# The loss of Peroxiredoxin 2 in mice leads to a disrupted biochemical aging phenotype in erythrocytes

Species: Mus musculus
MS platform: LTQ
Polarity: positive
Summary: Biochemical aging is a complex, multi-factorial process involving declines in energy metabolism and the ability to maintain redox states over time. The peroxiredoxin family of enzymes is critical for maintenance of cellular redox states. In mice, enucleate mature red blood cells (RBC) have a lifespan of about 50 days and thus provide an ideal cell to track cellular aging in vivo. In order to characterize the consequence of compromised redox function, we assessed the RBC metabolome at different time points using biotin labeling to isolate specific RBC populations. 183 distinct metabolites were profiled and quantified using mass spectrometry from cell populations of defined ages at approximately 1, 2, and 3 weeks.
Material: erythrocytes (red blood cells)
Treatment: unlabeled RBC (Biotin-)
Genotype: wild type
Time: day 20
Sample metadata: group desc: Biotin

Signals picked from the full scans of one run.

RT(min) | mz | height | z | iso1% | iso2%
2.48 | 259.1 | 1.0e4 | - | - | -
2.48 | 113.2 | 9.3e3 | - | - | -
2.49 | 300.1 | 5.5e4 | 1 | 31 | -
2.49 | 188.0 | 3.2e4 | - | - | -
2.49 | 176.0 | 1.7e4 | - | - | -
2.49 | 305.2 | 8.9e3 | - | - | -
2.49 | 264.1 | 8.1e3 | - | - | -
2.50 | 206.1 | 3.7e4 | - | - | -
2.50 | 201.0 | 3.4e4 | - | - | -
2.50 | 319.1 | 2.3e4 | - | - | -
2.50 | 218.1 | 1.8e4 | - | - | -
2.50 | 297.1 | 1.3e4 | - | - | -
2.50 | 299.1 | 1.2e4 | - | - | -
2.50 | 441.8 | 1.0e4 | - | - | -
2.51 | 328.2 | 2.9e4 | - | - | -
2.51 | 160.1 | 1.4e4 | - | - | -
2.51 | 333.2 | 7.4e3 | - | - | -
2.53 | 363.2 | 8.9e3 | - | - | -
2.53 | 127.2 | 1.7e4 | - | - | -
2.53 | 474.1 | 8.2e3 | - | - | -
2.53 | 408.4 | 6.1e3 | - | - | -
2.54 | 411.1 | 1.5e4 | - | - | -
2.55 | 177.0 | 1.7e4 | - | - | -
2.56 | 190.1 | 2.4e4 | - | - | -
2.56 | 312.3 | 7.5e3 | - | - | -
2.57 | 227.2 | 4.1e4 | - | - | -
2.57 | 284.1 | 2.7e4 | - | - | -
2.57 | 228.1 | 2.2e4 | - | - | -
2.57 | 162.1 | 1.9e4 | - | - | -
2.57 | 220.1 | 1.5e4 | - | - | -
2.57 | 189.1 | 1.5e4 | - | - | -
2.57 | 346.2 | 7.1e3 | - | - | -
2.57 | 252.1 | 6.8e3 | - | - | -
2.58 | 179.1 | 2.4e4 | - | - | -
2.58 | 219.1 | 1.7e4 | - | - | -
2.58 | 410.1 | 9.9e3 | - | - | -
2.58 | 250.1 | 8.5e3 | - | - | -
2.58 | 289.1 | 6.5e3 | - | - | -
2.58 | 275.0 | 6.5e3 | - | - | -
2.58 | 334.6 | 6.2e3 | - | - | -
2.59 | 323.4 | 1.2e4 | - | - | -
2.59 | 337.0 | 6.7e3 | - | - | -
2.59 | 192.1 | 4.3e4 | - | - | -
2.59 | 221.1 | 1.4e4 | - | - | -
2.59 | 372.0 | 1.2e4 | - | - | -
2.59 | 410.6 | 1.2e4 | - | - | -
2.60 | 359.0 | 3.6e4 | 1 | 38 | 8
2.60 | 299.9 | 2.4e4 | - | - | -
2.60 | 358.0 | 1.4e4 | - | - | -
2.60 | 230.1 | 1.0e4 | - | - | -
2.60 | 254.1 | 7.7e3 | - | - | -
2.60 | 265.1 | 7.1e3 | - | - | -
2.61 | 302.9 | 9.6e3 | - | - | -
2.61 | 274.1 | 7.9e3 | - | - | -
2.61 | 376.0 | 7.8e3 | - | - | -
2.61 | 315.9 | 4.2e4 | 1 | 25 | 28
2.61 | 313.0 | 2.2e4 | - | - | -
2.61 | 407.3 | 2.1e4 | - | - | -
2.61 | 628.1 | 1.5e4 | 1 | 32 | -
2.61 | 281.1 | 1.2e4 | - | - | -
2.61 | 304.7 | 1.2e4 | - | - | -
2.61 | 420.1 | 7.8e3 | - | - | -
2.61 | 409.1 | 7.7e3 | - | - | -
2.62 | 244.9 | 6.0e4 | - | - | -
2.62 | 591.0 | 5.8e4 | 1 | 32 | 7
2.62 | 610.9 | 3.0e4 | - | - | -
2.62 | 302.0 | 2.8e4 | - | - | -
2.62 | 216.2 | 2.5e4 | - | - | -
2.62 | 431.2 | 2.2e4 | - | - | -
2.62 | 452.7 | 2.1e4 | - | - | -
2.62 | 775.0 | 1.8e4 | - | - | -
2.62 | 596.2 | 1.4e4 | - | - | -
2.62 | 413.2 | 1.4e4 | - | - | -
2.62 | 610.0 | 1.4e4 | - | - | -
2.62 | 425.2 | 1.3e4 | - | - | -
2.62 | 442.0 | 1.2e4 | - | - | -
2.62 | 295.1 | 1.1e4 | - | - | -
2.62 | 577.2 | 1.1e4 | - | - | -
2.62 | 612.3 | 1.0e4 | - | - | -
2.62 | 613.3 | 9.1e3 | 1 | 52 | -
2.62 | 537.1 | 8.7e3 | - | - | -
2.62 | 331.0 | 8.4e3 | - | - | -
2.62 | 414.2 | 7.8e3 | - | - | -
2.62 | 428.9 | 7.7e3 | - | - | -
2.62 | 518.9 | 7.6e3 | - | - | -
2.62 | 381.7 | 7.5e3 | - | - | -
2.62 | 594.8 | 7.1e3 | - | - | -
2.62 | 467.5 | 6.1e3 | - | - | -
2.63 | 422.0 | 4.8e4 | - | - | -
2.63 | 774.3 | 3.7e4 | - | - | -
2.63 | 573.8 | 3.6e4 | - | - | -
2.63 | 453.2 | 3.6e4 | 1 | 21 | -
2.63 | 243.9 | 3.5e4 | - | - | -
2.63 | 574.8 | 3.3e4 | 1 | 47 | -
2.63 | 318.9 | 3.1e4 | - | - | -
2.63 | 453.6 | 3.1e4 | 1 | 29 | -
2.63 | 614.8 | 3.0e4 | - | - | -
2.63 | 616.8 | 2.9e4 | 1 | 34 | -
2.63 | 423.1 | 2.7e4 | 1 | 17 | -
2.63 | 224.0 | 2.4e4 | - | - | -
2.63 | 433.1 | 2.2e4 | - | - | -
2.63 | 605.1 | 2.0e4 | - | - | -
2.63 | 383.3 | 1.5e4 | - | - | -
2.63 | 406.0 | 1.4e4 | - | - | -
2.63 | 600.9 | 1.3e4 | - | - | -
2.63 | 434.3 | 1.1e4 | - | - | -
2.63 | 604.1 | 1.1e4 | - | - | -
2.63 | 432.1 | 1.0e4 | - | - | -
2.63 | 469.0 | 1.0e4 | - | - | -
2.63 | 382.5 | 1.0e4 | - | - | -
2.63 | 430.0 | 7.9e3 | - | - | -
2.63 | 641.5 | 7.8e3 | - | - | -
2.63 | 320.2 | 7.6e3 | - | - | -
2.63 | 444.1 | 7.2e3 | - | - | -
2.63 | 463.9 | 6.3e3 | - | - | -
2.63 | 598.9 | 6.3e3 | - | - | -
2.63 | 456.3 | 2.9e4 | - | - | -
2.63 | 435.2 | 1.4e4 | - | - | -
2.63 | 287.0 | 1.3e4 | - | - | -
2.63 | 439.0 | 9.4e3 | - | - | -
2.63 | 437.2 | 8.3e3 | - | - | -
2.64 | 183.1 | 2.9e4 | - | - | -
2.64 | 301.9 | 2.4e4 | - | - | -
2.64 | 315.0 | 1.4e4 | - | - | -
2.64 | 401.3 | 9.3e3 | - | - | -
2.64 | 479.1 | 7.1e3 | - | - | -
2.64 | 254.1 | 7.0e3 | - | - | -
2.64 | 399.4 | 6.3e3 | - | - | -
2.65 | 300.9 | 1.6e4 | - | - | -
2.65 | 250.2 | 8.7e3 | - | - | -
2.65 | 266.2 | 6.1e3 | - | - | -
2.65 | 164.0 | 3.0e4 | - | - | -
2.65 | 140.2 | 8.4e3 | - | - | -
2.65 | 293.1 | 6.5e3 | - | - | -
2.66 | 160.2 | 1.4e4 | - | - | -
2.66 | 242.1 | 7.5e3 | - | - | -
2.67 | 194.1 | 3.4e4 | - | - | -
2.67 | 268.1 | 2.3e4 | - | - | -
2.68 | 114.2 | 4.0e4 | - | - | -
2.68 | 349.1 | 6.0e3 | - | - | -
2.69 | 121.1 | 2.6e4 | - | - | -
2.69 | 251.1 | 1.4e4 | - | - | -
2.69 | 329.3 | 1.2e4 | - | - | -
2.69 | 280.0 | 1.1e4 | - | - | -
2.69 | 288.1 | 9.1e3 | - | - | -
2.69 | 341.2 | 8.0e3 | - | - | -
2.70 | 357.4 | 2.0e4 | - | - | -
2.70 | 363.2 | 1.9e4 | - | - | -
2.70 | 155.1 | 1.7e4 | - | - | -
2.70 | 258.0 | 1.4e4 | - | - | -
2.70 | 189.1 | 1.1e4 | - | - | -
2.70 | 257.2 | 1.0e4 | - | - | -
2.70 | 343.5 | 6.5e3 | - | - | -
2.70 | 372.1 | 2.3e4 | - | - | -
2.70 | 161.0 | 1.7e4 | - | - | -
2.70 | 134.2 | 1.5e4 | - | - | -
2.70 | 397.1 | 1.3e4 | - | - | -
2.70 | 299.1 | 1.0e4 | - | - | -
2.71 | 411.1 | 1.6e4 | - | - | -
2.71 | 418.4 | 8.3e3 | - | - | -
2.71 | 377.3 | 7.0e3 | - | - | -
2.71 | 322.3 | 6.3e3 | - | - | -
2.72 | 157.1 | 2.6e4 | - | - | -
2.72 | 412.0 | 8.9e3 | - | - | -
2.72 | 156.1 | 2.1e4 | - | - | -
2.72 | 220.0 | 1.6e4 | - | - | -
2.72 | 409.6 | 1.1e4 | - | - | -
2.72 | 125.1 | 1.0e4 | - | - | -
2.72 | 327.2 | 7.1e3 | - | - | -
2.72 | 462.0 | 6.4e3 | - | - | -
2.73 | 383.8 | 2.7e4 | - | - | -
2.73 | 654.9 | 2.6e4 | 1 | 44 | -
2.73 | 285.0 | 1.6e4 | - | - | -
2.73 | 508.6 | 1.3e4 | - | - | -
2.73 | 482.9 | 1.1e4 | - | - | -
2.73 | 310.0 | 1.0e4 | - | - | -
2.73 | 365.2 | 8.9e3 | - | - | -
2.73 | 507.7 | 8.5e3 | - | - | -
2.73 | 536.0 | 6.7e3 | - | - | -
2.74 | 260.0 | 5.2e4 | - | - | -
2.74 | 386.8 | 3.5e4 | - | - | -
2.74 | 314.8 | 3.1e4 | - | - | -
2.74 | 261.9 | 3.0e4 | - | - | -
2.74 | 411.5 | 2.6e4 | - | - | -
2.74 | 233.3 | 2.6e4 | - | - | -
2.74 | 653.7 | 2.4e4 | - | - | -
2.74 | 383.1 | 2.3e4 | - | - | -
2.74 | 296.1 | 2.3e4 | - | - | -
2.74 | 849.6 | 2.0e4 | - | - | -
2.74 | 305.9 | 1.9e4 | - | - | -
2.74 | 850.6 | 1.7e4 | - | - | -
2.74 | 590.7 | 1.6e4 | - | - | -
2.74 | 336.1 | 1.5e4 | - | - | -
2.74 | 269.2 | 1.4e4 | - | - | -
2.74 | 270.2 | 1.3e4 | - | - | -
2.74 | 238.0 | 1.3e4 | - | - | -
2.74 | 521.2 | 1.3e4 | - | - | -
2.74 | 370.2 | 1.2e4 | - | - | -
2.74 | 316.6 | 1.2e4 | - | - | -
2.74 | 542.2 | 1.1e4 | - | - | -
